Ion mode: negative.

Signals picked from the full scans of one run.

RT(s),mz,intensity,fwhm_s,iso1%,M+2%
359,532.035,3.9e1,7,-,-
359,975.205,2.9e1,6,-,-
359,114.943,1.3e1,3,-,-
359,336.043,1.1e1,4,-,-
359,978.219,1.0e1,4,-,-
359,1121.187,1.0e1,2,-,-
360,578.036,3.7e1,6,-,-
360,969.203,2.9e1,6,-,-
360,580.028,1.7e1,5,-,-
360,549.026,1.3e1,4,-,-
360,1003.313,1.0e1,4,-,-
360,444.109,1.0e1,4,-,-
360,465.063,7.1e0,7,-,-
360,186.870,6.1e0,3,-,-
360,518.074,3.3e1,2,-,-
360,534.032,2.8e1,6,-,-
360,691.946,2.7e1,6,44,-
360,573.034,2.5e1,4,-,-
360,226.880,2.1e1,7,-,-
360,341.107,1.6e1,8,-,-
360,449.059,1.5e1,5,-,-
361,577.021,4.5e1,6,-,-
361,955.224,2.9e1,6,-,-
361,546.074,2.7e1,3,-,-
361,1008.152,2.1e1,6,-,-
361,152.899,2.1e1,4,-,-
361,969.229,2.0e1,4,-,-
361,586.048,1.8e1,4,-,-
361,100.940,1.3e1,4,-,-
361,805.340,2.7e1,3,71,-
361,179.885,1.3e1,4,-,-
362,545.041,2.0e1,5,-,-
362,807.315,1.2e1,6,-,-
362,133.014,8.5e0,7,-,-
362,190.925,6.1e0,4,-,-
362,571.034,3.0e1,6,-,-
362,115.923,2.2e1,24,-,-
363,428.109,2.9e1,3,-,-
363,448.064,2.4e1,7,-,-
363,707.960,9.1e0,5,-,-
363,547.029,3.9e1,6,-,-
363,529.029,3.1e1,3,-,-
363,691.101,2.9e1,4,-,-
363,353.114,2.2e1,3,-,-
363,677.155,1.7e1,4,-,-
363,117.929,1.5e1,11,-,-
363,1121.241,8.1e0,3,-,-
363,531.014,6.1e0,4,-,-
364,690.088,3.2e1,6,-,-
364,449.071,1.8e1,5,-,-
364,736.097,1.4e1,4,-,-
365,805.330,3.5e1,5,-,-
365,178.982,1.2e1,6,-,-
365,803.330,1.1e1,6,-,-
367,103.921,1.5e1,12,-,-
367,112.989,7.1e0,6,-,-
368,145.932,6.4e0,3,-,-
368,142.951,4.1e0,4,-,-
368,678.170,5.9e0,5,-,-
369,677.138,2.0e1,9,-,-
369,173.871,1.8e1,12,-,-
369,693.132,9.1e0,5,-,-
370,736.073,1.3e1,4,-,-
370,469.793,5.2e0,4,-,-
370,803.310,1.3e1,5,-,-
371,691.098,3.6e1,11,-,-
371,837.337,1.4e1,4,-,-
371,875.230,1.0e1,5,-,-
371,562.343,7.1e0,5,-,-
371,906.230,3.0e0,3,-,-
372,593.179,3.3e1,10,-,-
372,874.254,8.7e0,6,-,-
372,134.984,8.5e0,3,-,-
372,749.247,6.1e0,4,-,-
372,576.151,5.1e0,7,-,-
372,130.885,3.0e0,6,-,-
372,521.337,2.3e1,4,-,-
373,839.330,6.1e0,4,-,-
373,672.120,5.1e0,6,-,-
373,100.933,1.3e1,12,-,-
373,103.926,1.2e1,5,-,-
373,133.017,5.7e0,5,-,-
374,112.988,6.1e0,5,-,-
374,262.850,1.0e1,6,-,-
375,523.343,1.1e1,5,-,-
375,737.099,6.1e0,5,-,-
375,731.095,6.1e0,5,-,-
375,533.285,5.1e0,6,-,-
375,680.064,5.1e0,3,-,-
376,494.112,7.1e0,6,-,-
376,672.120,5.1e0,6,-,-
376,520.330,1.9e1,5,-,-
376,146.939,1.8e1,11,-,-
376,133.011,8.1e0,4,-,-
376,562.333,6.1e0,5,-,-
376,101.924,5.1e0,3,-,-
377,690.083,3.2e1,9,-,-
377,692.099,8.1e0,4,-,-
377,134.992,7.1e0,3,-,-
378,641.119,3.1e1,2,-,-
378,223.062,1.6e1,6,-,-
378,145.932,1.4e1,3,-,-
379,206.976,1.6e1,3,-,-
379,112.988,8.1e0,3,-,-
379,1083.404,6.1e0,4,-,-
380,611.160,1.4e1,5,-,-
380,115.003,7.1e0,4,-,-
380,229.012,3.0e0,3,-,-
381,409.075,8.1e0,3,-,-
381,696.038,3.1e0,5,-,-
381,162.985,1.5e1,6,-,-
381,349.046,1.3e1,3,-,-
381,174.887,1.0e1,5,-,-
382,438.024,3.3e1,7,-,-
382,179.106,2.6e1,7,-,-
382,612.129,2.1e1,8,-,-
382,341.109,9.1e0,3,-,-
382,409.075,8.1e0,3,-,-
382,440.037,7.1e0,4,-,-
382,134.892,6.4e0,4,-,-
382,134.995,6.1e0,3,-,-
382,758.057,7.1e0,5,-,-
383,161.041,5.1e0,3,-,-
383,564.352,3.0e0,4,-,-
383,115.923,2.6e1,13,-,-
384,146.935,1.8e1,5,-,-
384,561.326,1.4e1,10,-,-
384,476.101,1.0e1,3,-,-
384,112.984,9.1e0,3,-,-
384,128.929,9.1e0,5,-,-
384,603.325,8.1e0,3,-,-
384,851.317,7.1e0,4,-,-
385,117.931,1.4e1,9,-,-
385,509.944,6.1e0,4,-,-
385,100.932,1.5e1,6,-,-
385,708.101,4.1e0,2,-,-
386,733.060,4.1e0,3,-,-
386,323.035,3.0e0,3,-,-
387,115.920,2.7e1,4,-,-
387,146.940,1.6e1,4,-,-
387,118.996,1.0e1,2,-,-
387,520.338,7.1e0,2,-,-
387,836.312,5.2e0,4,-,-
387,795.362,5.1e0,3,-,-
388,127.872,1.0e1,3,-,-
388,563.342,9.1e0,8,-,-
388,129.882,6.1e0,5,-,-
389,162.982,1.3e1,9,-,-
389,352.858,7.1e0,6,-,-
390,102.949,3.2e1,25,-,-
390,145.930,1.1e1,5,-,-
390,114.934,7.1e0,4,-,-
390,134.894,6.9e0,4,-,-
390,206.969,1.4e1,4,-,-
391,837.280,6.1e0,4,-,-
391,165.911,5.1e0,4,-,-
392,476.127,8.1e0,4,-,-
393,102.948,2.7e1,4,-,-
393,561.323,1.0e1,5,-,-
393,492.095,1.0e1,6,-,-
393,178.977,1.0e1,7,-,-
393,493.109,5.0e0,3,-,-
393,183.017,1.1e1,7,-,-
393,501.316,8.1e0,2,-,-
394,144.916,7.7e0,4,-,-
394,225.119,8.1e0,5,-,-
394,112.989,5.1e0,6,-,-
395,471.190,1.7e1,5,-,-
395,604.363,8.1e0,3,-,-
395,225.119,8.1e0,5,-,-
396,561.332,1.3e1,4,-,-
396,134.990,1.2e1,8,-,-
397,218.865,1.0e1,4,-,-
398,100.934,1.7e1,12,-,-
398,137.009,3.6e1,18,-,-
398,677.140,1.8e1,2,-,-
399,145.934,1.3e1,10,-,-
399,102.951,2.9e1,10,-,-
399,127.873,7.2e0,6,-,-
399,125.926,5.1e0,5,-,-
401,444.134,1.8e1,4,-,-
401,603.342,2.4e1,7,-,-
401,165.902,6.1e0,4,-,-
402,173.872,1.5e1,9,-,-
402,563.298,3.0e0,4,-,-
402,534.065,2.1e1,6,-,-
402,623.333,5.1e0,6,-,-
403,117.930,1.4e1,8,-,-
403,178.983,1.2e1,7,-,-
404,101.940,8.1e0,6,-,-
405,102.948,3.3e1,8,-,-
405,115.921,3.2e1,20,-,-
405,125.874,1.7e1,3,-,-
405,144.927,9.8e0,9,-,-
405,605.332,9.1e0,5,-,-
405,136.912,6.1e0,4,-,-
406,162.984,1.0e1,8,-,-
406,135.909,4.2e0,5,-,-
406,225.895,4.1e0,5,-,-
407,100.934,1.5e1,8,-,-
408,223.058,4.1e0,4,-,-
408,146.938,2.1e1,5,-,-
408,134.991,1.1e1,9,-,-
409,358.033,4.1e0,4,-,-
409,218.871,1.1e1,6,-,-
410,263.864,8.1e0,3,-,-
410,118.996,8.1e0,8,-,-
410,114.939,8.1e0,5,-,-
410,125.926,7.9e0,4,-,-
410,112.983,6.1e0,13,-,-
411,137.011,3.5e1,20,-,-
411,164.891,4.6e0,4,-,-
412,125.872,1.7e1,5,-,-
412,135.898,1.1e1,6,-,-
412,352.865,8.1e0,3,-,-
414,127.874,1.2e1,7,-,-
414,376.773,4.1e0,5,-,-
415,174.874,1.5e1,6,-,-
416,145.934,1.2e1,6,-,-
416,677.146,1.2e1,5,-,-
416,446.128,5.1e0,6,-,-
416,517.271,2.7e1,5,-,-
416,101.936,8.2e0,6,-,-
418,262.857,1.1e1,6,-,-
418,136.893,5.1e0,7,-,-
418,118.993,8.1e0,4,-,-
418,129.877,3.0e0,4,-,-
420,144.931,1.0e1,7,-,-
420,117.928,1.9e1,5,-,-
421,118.937,8.1e0,5,-,-
421,819.302,6.1e0,5,-,-
422,102.949,2.9e1,20,-,-
422,114.947,1.1e1,4,-,-
423,545.262,2.8e1,11,-,-
423,217.864,7.6e0,5,-,-
423,263.166,2.0e1,4,-,-
423,206.972,1.8e1,5,-,-
423,125.873,1.4e1,4,-,-
423,134.990,9.3e0,6,-,-
423,127.871,8.1e0,7,-,-
424,272.791,5.1e0,5,-,-
425,500.289,5.1e0,5,-,-
426,162.981,1.1e1,6,-,-
427,115.922,3.4e1,17,-,-
427,603.351,8.1e0,8,-,-
427,123.907,7.8e0,9,-,-
427,160.845,4.1e0,5,-,-
427,125.877,1.1e1,3,-,-
428,112.986,6.1e0,14,-,-
428,270.877,5.1e0,3,-,-
429,117.928,1.9e1,8,-,-
430,125.929,1.1e1,3,-,-
430,122.897,8.1e0,5,-,-
430,561.318,7.1e0,5,-,-
431,127.871,1.1e1,9,-,-
431,162.981,1.0e1,3,-,-
432,206.976,1.9e1,12,-,-
432,100.934,1.7e1,20,-,-
433,218.875,9.1e0,7,-,-
433,137.010,3.2e1,9,-,-
434,118.928,7.5e0,6,-,-
435,102.949,3.7e1,20,-,-
436,146.938,1.8e1,8,-,-
436,187.978,3.0e0,4,-,-
437,272.799,4.1e0,5,-,-
437,200.851,3.0e0,5,-,-
437,125.925,8.1e0,4,-,-
438,707.350,4.1e1,8,-,-
438,117.930,1.8e1,15,-,-
438,125.877,1.7e1,15,-,-
439,145.931,1.7e1,28,-,-
439,183.021,1.3e1,5,-,-
439,144.920,1.1e1,8,-,-
439,291.188,9.5e0,4,-,-
440,162.987,1.1e1,4,-,-
441,146.940,1.7e1,4,-,-
442,262.860,1.3e1,8,-,-
442,162.843,4.1e0,4,-,-
443,206.973,2.2e1,5,-,-
443,183.016,1.0e1,6,-,-
443,135.903,9.8e0,7,-,-
443,134.991,1.0e1,5,-,-
444,115.921,3.0e1,3,-,-
445,162.984,1.6e1,7,-,-
445,173.872,1.8e1,11,-,-
445,164.845,3.0e0,3,-,-
446,172.861,6.3e0,5,-,-
446,114.936,9.1e0,3,-,-
448,206.977,2.0e1,3,-,-
448,135.902,7.1e0,6,-,-
449,100.932,2.3e1,15,-,-
449,225.903,5.1e0,5,-,-
450,102.950,3.3e1,16,-,-
450,145.933,1.5e1,7,-,-
450,103.921,1.4e1,23,-,-
451,115.920,3.6e1,7,-,-
451,689.331,2.8e1,4,-,-
451,218.868,1.2e1,2,-,-
451,199.866,6.1e0,6,-,-
452,117.929,1.7e1,6,-,-
452,127.870,1.3e1,6,-,-
452,171.872,6.1e0,4,-,-
452,152.906,3.0e0,4,-,-
452,125.928,1.1e1,4,-,-
452,136.888,4.5e0,4,-,-
453,589.360,6.1e0,3,-,-
454,112.985,7.1e0,7,-,-
454,172.873,6.1e0,4,-,-
454,689.341,2.0e1,6,-,-
454,144.927,8.9e0,4,-,-
455,576.086,7.1e0,3,-,-
455,344.861,5.1e0,4,-,-
455,147.892,4.1e0,4,-,-
456,103.919,1.4e1,5,-,-
456,134.898,1.4e1,3,-,-
456,187.859,1.1e1,4,-,-
457,134.986,9.1e0,4,-,-
457,227.890,3.0e0,4,-,-
457,127.875,1.5e1,3,-,-
457,162.904,3.0e0,3,-,-
458,206.972,1.8e1,8,-,-
458,142.938,7.1e0,4,-,-
458,117.927,1.8e1,8,-,-
459,548.077,3.0e0,3,-,-
459,172.869,1.4e1,4,-,-
460,136.907,7.1e0,6,-,-
460,165.912,4.1e0,5,-,-
461,183.016,1.5e1,7,-,-
462,118.999,7.1e0,4,-,-
462,122.893,7.1e0,4,-,-
463,117.929,2.0e1,8,-,-
463,174.876,1.5e1,5,-,-
463,114.940,9.4e0,5,-,-
463,151.923,5.1e0,5,-,-
464,689.343,1.8e1,5,-,-
464,134.989,1.3e1,13,-,-
464,217.869,1.2e1,7,-,-
465,126.926,3.0e0,5,-,-
466,134.890,7.3e0,4,-,-
466,173.876,1.6e1,4,-,-
467,135.900,8.1e0,7,-,-
467,112.983,6.1e0,5,-,-
469,145.926,1.3e1,4,-,-
469,263.864,5.1e0,6,-,-
470,147.891,6.1e0,7,-,-
471,127.875,1.2e1,17,-,-
471,217.859,6.1e0,5,-,-
471,170.871,5.1e0,4,-,-
471,157.866,4.1e0,4,-,-
472,134.900,2.2e1,4,-,-
472,499.262,9.9e0,6,-,-
472,102.949,3.5e1,39,-,-
472,101.936,7.1e0,3,-,-
472,118.993,7.1e0,3,-,-
473,215.877,5.1e0,8,-,-
473,114.941,1.1e1,13,-,-
473,125.934,9.1e0,9,-,-
474,531.282,3.3e1,8,33,-
474,199.859,9.1e0,3,-,-
474,135.903,8.8e0,10,-,-
475,174.880,1.2e1,9,-,-
475,178.979,8.4e0,5,-,-
476,206.968,1.4e1,4,-,-
476,499.254,1.3e1,6,-,-
476,141.868,8.0e0,3,-,-
477,117.930,2.3e1,10,-,-
477,101.940,1.1e1,4,-,-
477,335.800,5.8e0,5,-,-
478,518.118,6.1e0,4,-,-
478,103.921,1.8e1,20,-,-
478,134.870,4.1e0,6,-,-
479,563.109,4.4e1,8,-,-
479,125.872,1.8e1,5,-,-
479,174.882,1.1e1,4,-,-
480,137.012,3.0e1,9,-,-
481,136.908,7.3e0,3,-,-
481,118.996,7.1e0,5,-,-
481,469.784,8.3e0,3,-,-
482,165.910,4.1e0,7,-,-
483,100.934,2.3e1,21,-,-
483,134.986,1.1e1,5,-,-
483,178.984,7.5e0,6,-,-
483,677.139,6.1e0,6,-,-
483,115.922,4.3e1,25,-,-
483,173.873,1.7e1,4,-,-
483,517.103,1.5e1,5,-,-
484,117.930,2.4e1,11,-,-
485,534.120,1.6e1,4,-,-
485,144.925,1.2e1,4,-,-
486,103.920,1.7e1,11,-,-
486,162.988,1.6e1,7,-,-
487,531.288,1.7e1,5,-,-
487,137.009,3.3e1,6,-,-
487,161.853,4.1e0,4,-,-
488,262.865,1.4e1,11,-,-
488,101.943,8.5e0,6,-,-
489,134.891,1.0e1,3,-,-
489,162.991,9.5e0,5,-,-
489,145.931,1.8e1,3,-,-
489,473.122,6.1e0,4,-,-
